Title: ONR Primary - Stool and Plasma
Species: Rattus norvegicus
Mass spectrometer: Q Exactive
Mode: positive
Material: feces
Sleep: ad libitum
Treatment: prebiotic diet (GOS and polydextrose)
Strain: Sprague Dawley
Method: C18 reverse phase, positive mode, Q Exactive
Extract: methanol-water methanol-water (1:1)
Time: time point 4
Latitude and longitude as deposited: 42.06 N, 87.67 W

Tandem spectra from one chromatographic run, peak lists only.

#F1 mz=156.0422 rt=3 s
52.9960: 18
72.9379: 213
73.9379: 22
74.0972: 180
90.9483: 82
113.9640: 328
115.9643: 27
130.0632: 112
131.9745: 172
132.9773: 29
133.9761: 29
156.0423: 999

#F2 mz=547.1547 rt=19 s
158.9966: 70
173.0125: 70
177.0082: 47
185.0123: 82
191.0235: 54
203.0223: 48
221.0338: 56
251.0433: 45
293.0542: 500
311.0648: 999
334.0811: 52
547.1566: 187

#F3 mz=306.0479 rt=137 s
67.0014: 55
70.0659: 70
72.0815: 168
84.0813: 88
86.0969: 77
118.0867: 60
148.1883: 62
206.1004: 70
244.9748: 67
258.0442: 179
281.0849: 67
291.0252: 193
306.0474: 999

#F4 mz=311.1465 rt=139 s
70.0659: 114
72.0815: 78
84.0812: 91
86.0972: 125
120.0810: 60
129.1027: 59
130.9193: 56
132.0809: 149
264.1244: 77
293.1875: 59
311.1490: 999

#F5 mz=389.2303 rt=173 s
70.0659: 95
72.0816: 55
84.0447: 62
84.0815: 124
86.0972: 133
136.0762: 47
389.2308: 999

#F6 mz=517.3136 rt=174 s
70.0660: 70
72.0813: 60
86.0972: 80
89.0604: 59
103.0396: 110
249.7438: 71
402.9488: 60
517.3192: 999

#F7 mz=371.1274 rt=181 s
86.0973: 52
148.0752: 119
166.0864: 999
273.1591: 90
291.1703: 108

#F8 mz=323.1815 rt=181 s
57.0193: 52
95.0859: 95
121.8765: 73
126.0921: 93
129.9061: 62
145.1014: 86
185.1334: 103
190.1579: 59
196.2462: 67
201.1632: 96
209.1311: 83
211.1482: 77
239.8736: 64
241.1939: 80
269.1904: 165
287.1996: 176
323.1824: 999

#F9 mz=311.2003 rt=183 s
67.0551: 65
70.0655: 48
81.0706: 80
93.0704: 51
105.0702: 95
119.0857: 112
131.0863: 57
133.1013: 75
143.0861: 49
145.1013: 83
156.8184: 54
157.1014: 114
159.1168: 61
169.1006: 91
171.1169: 77
173.1320: 63
173.9305: 49
181.1003: 55
183.1166: 108
185.1335: 50
195.1170: 65
197.1310: 50
223.1485: 51
239.1801: 69
251.1789: 82
265.1946: 90
283.2039: 82
293.1401: 55
293.1714: 95
311.2021: 999

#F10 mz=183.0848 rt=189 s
136.0758: 937
137.0794: 201
164.0706: 999
165.0743: 249

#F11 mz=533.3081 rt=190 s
65.0326: 39
70.0659: 43
72.0816: 47
84.9426: 54
86.0970: 107
144.9021: 45
180.9083: 56
185.8030: 54
533.3121: 999

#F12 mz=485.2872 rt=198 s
70.0659: 49
81.0705: 47
86.0971: 72
110.0715: 145
156.0765: 58
194.1042: 55
385.7879: 57
485.2895: 999

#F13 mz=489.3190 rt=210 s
70.0659: 53
86.0971: 90
93.0706: 48
107.0857: 45
111.9840: 54
125.0967: 42
127.0377: 35
180.1024: 77
255.1765: 43
489.3242: 999

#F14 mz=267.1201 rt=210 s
55.0551: 32
56.9655: 37
69.0706: 42
84.0813: 54
91.0179: 25
119.0856: 43
145.1007: 54
193.1007: 35
204.1749: 42
217.1179: 34
267.1207: 999

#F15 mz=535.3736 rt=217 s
81.0703: 63
84.0814: 811
86.0974: 43
93.0709: 49
95.0861: 116
102.1235: 45
119.0858: 59
121.1014: 60
129.1024: 128
130.0864: 276
145.0195: 43
145.1006: 57
147.1152: 105
157.1010: 92
159.1166: 102
175.1125: 55
180.1018: 84
197.1319: 79
213.1647: 87
227.1796: 43
229.1578: 45
253.1961: 67
307.2410: 134
325.2532: 79
335.2370: 131
353.2495: 70
406.2967: 50
499.3530: 78
517.3656: 240
535.3795: 999

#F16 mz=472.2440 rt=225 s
124.0759: 61
168.0659: 49
180.1020: 999
181.1053: 55
303.1702: 252
347.1601: 237

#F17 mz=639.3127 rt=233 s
55.0376: 56
55.0434: 51
140.0680: 155
177.1634: 70
212.0659: 609
224.0659: 999
239.8398: 69
316.1386: 61
335.2059: 71
337.1508: 69
345.1551: 983
346.1599: 97
389.1441: 659
390.1490: 80
427.9778: 75
470.2395: 188
514.2308: 566
515.2379: 72

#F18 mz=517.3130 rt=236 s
85.0131: 33
86.0078: 33
86.0970: 38
135.1179: 33
154.1778: 35
180.1019: 53
193.8572: 35
213.1237: 76
499.3017: 117
517.3172: 999

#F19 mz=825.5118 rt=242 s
178.8096: 51
403.2467: 929
404.2469: 101
445.2565: 999
446.2560: 94
463.2671: 187
678.2522: 58

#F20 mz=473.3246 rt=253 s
67.0548: 69
68.0112: 46
69.0705: 62
81.0706: 155
83.0498: 62
93.0702: 65
95.0861: 109
107.0858: 128
109.1015: 99
119.0853: 57
121.1016: 110
123.1172: 103
135.1171: 91
143.8135: 55
145.1007: 73
147.1167: 84
149.0965: 78
149.1328: 69
159.1169: 121
173.1325: 92
179.0715: 54
209.8600: 52
220.0226: 58
292.8649: 53
473.3301: 999

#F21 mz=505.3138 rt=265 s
67.0547: 39
70.9652: 42
80.9481: 56
95.0860: 73
109.1015: 66
121.1018: 78
173.1338: 53
443.3128: 68
458.4057: 48
464.9233: 56
487.2984: 80
505.3092: 999

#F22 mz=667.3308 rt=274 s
140.0679: 321
148.0734: 183
180.1020: 155
202.0845: 246
297.7076: 101
329.1824: 126
345.1420: 567
357.1795: 114
363.1497: 136
424.2200: 150
457.1943: 999
458.1963: 155
461.9288: 104
549.3082: 151

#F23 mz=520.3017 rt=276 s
58.0542: 44
91.8846: 56
91.9080: 80
93.0705: 53
95.0864: 54
109.1015: 60
252.2303: 60
289.7916: 66
289.8214: 73
520.3041: 999

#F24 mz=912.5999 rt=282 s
431.2774: 862
431.3359: 44
432.2794: 82
504.3125: 999
505.3150: 121

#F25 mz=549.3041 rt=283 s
67.0840: 50
71.0954: 54
109.1012: 66
134.0957: 68
140.0684: 999
180.1012: 164
187.1303: 61
228.2624: 63
344.7340: 69
424.2202: 123
457.1155: 64
491.7228: 67
536.7666: 73
544.2939: 81
549.3085: 709

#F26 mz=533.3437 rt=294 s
83.0260: 53
109.9230: 64
165.8216: 66
169.7930: 62
244.0310: 69
260.7239: 58
515.3376: 72
533.3395: 999

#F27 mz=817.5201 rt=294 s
411.2506: 803
412.2540: 83
429.2615: 999
430.2633: 104

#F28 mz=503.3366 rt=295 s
93.0707: 385
103.8681: 371
104.1285: 331
107.0856: 323
110.9461: 391
119.0858: 332
121.1012: 494
346.2881: 366
354.8386: 378
440.3116: 500
467.3238: 476
485.3352: 999

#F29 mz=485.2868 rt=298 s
56.9546: 39
57.9574: 44
81.0709: 53
95.0863: 60
109.1017: 47
119.0861: 68
137.0966: 58
251.1808: 84
271.1660: 52
355.2339: 55
373.1530: 53
412.1924: 51
467.2735: 130
485.2833: 999

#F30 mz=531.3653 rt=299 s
68.9485: 42
88.8688: 38
92.9738: 33
141.0944: 39
297.6768: 43
361.2334: 43
379.2442: 79
513.3546: 57
531.3720: 999

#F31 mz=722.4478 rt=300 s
168.1017: 133
180.1020: 999
287.1760: 85
293.1865: 53
305.1858: 299
430.2705: 381

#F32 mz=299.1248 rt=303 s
56.0742: 56
59.9396: 53
95.0863: 62
101.1341: 68
107.0858: 70
109.1017: 91
121.8751: 86
133.1014: 98
147.1170: 111
199.1478: 119
225.1629: 77
240.7992: 69
281.2263: 185
299.1250: 999

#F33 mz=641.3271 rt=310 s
212.0660: 375
224.0659: 999
225.0692: 49
315.1673: 170
337.1500: 606
338.1537: 46
349.1499: 114

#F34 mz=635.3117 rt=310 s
180.1019: 81
224.0595: 231
242.0700: 102
254.0704: 50
331.1345: 137
343.1393: 41
349.1435: 999
350.1479: 93
361.1413: 42
367.1544: 445
368.1584: 49
385.1443: 99
456.2170: 93
510.2277: 142

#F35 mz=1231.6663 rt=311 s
224.0596: 72
242.0701: 74
331.1348: 71
349.1434: 999
350.1466: 63
361.1432: 44
367.1540: 495
385.1428: 108
456.2183: 107
510.2258: 118

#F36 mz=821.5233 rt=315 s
99.0409: 57
111.0324: 58
354.7659: 66
383.6566: 71
429.2324: 187
447.2420: 999
448.2441: 165
465.2535: 217

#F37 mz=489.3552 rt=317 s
58.9330: 44
69.0710: 58
95.0860: 57
107.0857: 61
109.1016: 54
115.9258: 50
121.1021: 65
159.1164: 51
168.0864: 59
238.0005: 57
427.3192: 115
471.3058: 114
489.3526: 999

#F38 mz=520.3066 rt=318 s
121.1020: 46
143.8637: 46
283.9274: 48
441.1587: 51
465.3625: 50
473.1635: 50
501.3527: 153
502.3576: 94
520.3065: 999

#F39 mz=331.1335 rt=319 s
283.1305: 999
284.1336: 121
331.1336: 664

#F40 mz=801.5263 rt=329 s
411.2508: 999
412.2539: 281
413.2661: 922
414.2677: 76
